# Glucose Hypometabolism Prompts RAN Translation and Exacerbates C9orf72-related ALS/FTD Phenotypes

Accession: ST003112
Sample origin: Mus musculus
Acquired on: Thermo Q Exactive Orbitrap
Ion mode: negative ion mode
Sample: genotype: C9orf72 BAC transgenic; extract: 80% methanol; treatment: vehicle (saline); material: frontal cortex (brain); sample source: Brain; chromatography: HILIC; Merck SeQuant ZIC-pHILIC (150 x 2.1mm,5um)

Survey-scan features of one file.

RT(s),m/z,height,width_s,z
840,328.058,2.4e4,64,-
840,308.057,2.0e4,60,-
841,122.025,1.7e5,11,-
841,254.034,4.5e4,12,-
841,340.923,2.9e4,35,-
841,222.972,2.1e4,9,-
843,118.999,1.3e5,14,-
843,181.014,1.1e5,33,-
843,218.013,8.3e4,12,-
843,125.900,5.1e4,19,-
843,119.031,3.1e4,25,-
843,300.949,2.3e4,11,-
843,193.996,2.3e4,13,-
844,127.004,6.1e4,13,-
844,120.012,3.0e4,29,-
844,188.020,2.6e4,18,-
844,240.018,2.5e4,9,-
844,138.031,2.4e4,112,-
844,332.021,2.3e4,14,-
845,149.009,3.6e4,18,-
847,588.075,9.9e4,14,1
847,131.082,6.8e4,18,-
847,459.066,4.5e4,13,-
848,271.105,2.3e4,127,-
848,500.083,2.2e4,8,-
849,258.921,4.0e4,150,-
849,539.004,2.8e4,19,-
849,165.055,2.2e4,56,-
851,225.007,3.0e5,17,1
851,125.900,5.6e4,6,-
851,426.022,3.1e4,36,-
851,479.037,3.0e4,15,-
851,511.105,2.2e4,14,-
851,188.056,2.0e4,17,-
852,241.980,8.9e4,13,-
852,125.024,8.5e4,324,-
852,390.981,5.9e4,47,-
852,195.906,3.6e4,98,-
852,495.110,3.6e4,15,-
852,489.076,3.4e4,17,-
852,400.066,3.4e4,17,-
852,475.087,3.0e4,13,-
852,529.098,2.3e4,13,-
852,480.023,2.0e4,17,-
853,325.065,2.5e5,14,1
853,461.027,2.1e5,18,1
853,443.016,1.9e5,19,-
853,313.004,9.9e4,28,-
853,209.030,8.0e4,73,-
853,101.061,5.8e4,261,-
853,75.773,4.4e4,17,-
853,381.061,3.2e4,17,-
853,312.008,3.0e4,19,-
853,403.008,2.8e4,14,-
853,665.068,2.4e4,13,-
853,429.050,2.1e4,19,-
854,122.025,1.9e5,30,-
854,423.042,5.5e4,15,-
854,276.931,4.1e4,148,-
854,443.098,3.9e4,18,-
854,629.156,3.6e4,9,-
854,165.040,3.0e4,54,-
854,347.047,2.8e4,14,-
854,534.044,2.7e4,15,-
854,467.006,2.5e4,11,-
854,485.035,2.3e4,10,-
854,120.994,2.1e4,13,-
856,98.967,8.2e4,78,-
856,303.097,6.1e4,9,-
856,125.900,5.8e4,26,-
856,445.025,4.5e4,13,-
856,119.039,4.2e4,34,-
856,332.031,2.6e4,14,-
857,302.942,3.5e4,14,-
857,303.060,3.3e4,9,-
857,444.019,3.2e4,22,-
857,555.026,2.7e4,21,-
858,329.028,4.8e4,12,-
858,165.030,2.3e4,180,-
859,175.998,1.2e5,14,-
859,127.004,6.5e4,19,-
859,657.095,2.9e4,8,-
859,450.981,2.3e4,12,-
861,159.114,1.1e5,19,-
861,374.986,8.6e4,13,-
861,261.007,2.8e4,22,-
861,243.062,2.3e4,12,-
861,318.094,2.3e4,13,-
862,472.963,2.4e4,10,-
863,112.999,2.3e5,112,-
863,131.071,4.0e4,307,-
863,169.062,2.9e4,259,-
865,234.914,1.1e5,17,-
865,348.913,4.8e4,18,-
865,593.158,4.1e4,10,-
866,252.924,2.5e5,17,-
866,330.902,1.0e5,16,1
866,139.040,2.7e4,32,-
867,229.046,2.1e5,12,1
867,260.077,3.9e4,11,-
